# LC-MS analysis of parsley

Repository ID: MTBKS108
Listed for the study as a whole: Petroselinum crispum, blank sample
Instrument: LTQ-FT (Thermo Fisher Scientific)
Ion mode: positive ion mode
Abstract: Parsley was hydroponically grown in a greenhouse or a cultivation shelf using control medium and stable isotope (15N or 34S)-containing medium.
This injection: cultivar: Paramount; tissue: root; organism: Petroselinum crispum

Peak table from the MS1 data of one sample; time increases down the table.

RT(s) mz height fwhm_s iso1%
5223 815.5457 2.0e5 21 49
5223 398.2496 1.8e5 26 26
5223 567.3976 1.7e5 26 32
5223 727.5341 1.5e5 16 52
5223 204.0377 1.5e5 24 -
5223 429.3172 1.4e5 28 30
5225 727.4834 3.6e5 24 54
5225 823.5508 2.9e5 21 55
5225 762.5501 2.8e5 21 39
5225 1229.8658 1.5e5 18 78
5226 617.4021 7.6e5 26 29
5226 357.2226 4.3e5 28 19
5226 653.4757 2.8e5 24 39
5226 266.1912 1.8e5 28 -
5226 689.4977 1.6e5 26 44
5226 992.6988 1.2e5 21 57
5228 727.5091 1.7e7 26 54
5228 709.5004 4.3e6 26 53
5228 599.3905 3.4e6 26 -
5228 526.3699 2.0e6 26 35
5228 544.3806 1.9e6 30 33
5228 1010.7085 8.1e5 21 67
5228 504.3577 5.5e5 30 -
5228 640.4187 5.0e5 24 32
5228 582.3842 2.7e5 24 -
5229 467.3324 1.5e6 30 29
5229 913.6567 5.0e5 22 59
5229 712.5132 4.6e5 22 37
5229 573.3757 4.4e5 26 30
5229 508.3600 3.5e5 30 25
5229 543.3650 2.3e5 26 36
5229 470.3441 1.6e5 16 24
5237 396.2394 8.2e5 16 14
5237 379.2129 6.5e5 18 17
5239 621.3820 4.0e5 13 25
5239 417.1692 2.5e5 15 13
5239 401.1953 2.4e5 15 12
5239 797.6319 1.2e5 17 43
5243 410.2553 2.5e5 17 14
5245 473.2162 1.4e5 21 13
5247 468.2606 2.9e5 19 20
5249 433.2229 7.0e5 21 25
5249 489.1900 1.4e5 17 17
5272 643.3655 1.8e5 25 34
5277 401.1955 3.4e6 23 25
5277 419.2068 2.4e6 25 26
5277 436.2337 1.1e6 27 24
5277 854.4365 3.5e5 23 48
5277 503.2769 2.3e5 23 23
5277 441.1897 2.0e5 30 19
5277 450.2503 1.3e5 20 16
5277 801.3891 1.3e5 16 33
5279 457.1637 2.5e5 34 20
5333 496.3392 2.9e6 37 27
5333 991.6781 1.7e5 24 45
5381 522.3560 6.1e5 37 28
5397 401.1968 1.7e5 21 23
5399 372.2176 1.9e5 21 21
5433 193.0859 2.2e5 25 7
5476 826.4135 4.8e5 21 48
5543 522.3563 4.5e5 51 27
5546 474.3801 1.5e5 27 26
5610 429.1318 1.5e5 22 21
5696 326.2116 8.0e5 20 21
5737 285.1852 2.6e5 23 19
5787 326.2121 1.3e5 31 18
5823 641.5356 1.6e5 18 42
5836 810.4193 2.9e5 22 46
5836 555.4215 2.3e5 15 39
5845 531.3848 2.9e5 17 37
5845 328.2278 2.0e5 22 20
5968 1009.8245 1.3e5 18 66
5970 756.5745 2.6e5 16 43
5971 471.3626 4.4e6 18 38
5971 641.5102 1.0e6 18 48
5971 494.3800 2.9e5 18 25
5973 697.5349 4.0e6 18 56
5973 268.2063 3.2e6 22 19
5973 512.3896 1.6e6 18 39
5973 453.3525 1.5e6 20 34
5973 715.5470 1.4e6 16 52
5973 738.5635 1.2e6 16 57
5973 783.6496 1.1e6 20 61
5973 309.2331 5.9e5 20 18
5973 824.6778 3.0e5 20 44
5973 682.5376 2.5e5 16 40
5973 801.6616 1.4e5 18 50
5973 471.3521 1.3e5 18 37
5980 666.6054 9.1e5 38 51
5980 937.8662 5.5e5 35 74
5980 643.5894 4.7e5 38 44
5980 569.4376 2.1e5 14 29
5982 653.5744 3.2e5 38 47
5984 639.5591 1.5e5 40 -
6008 475.3952 2.5e5 14 33
6022 467.2807 3.2e5 12 28
6022 950.5851 1.3e5 12 53
6042 449.2702 4.0e5 19 30
6053 484.3072 1.2e6 16 30
6053 505.2371 4.5e5 16 28
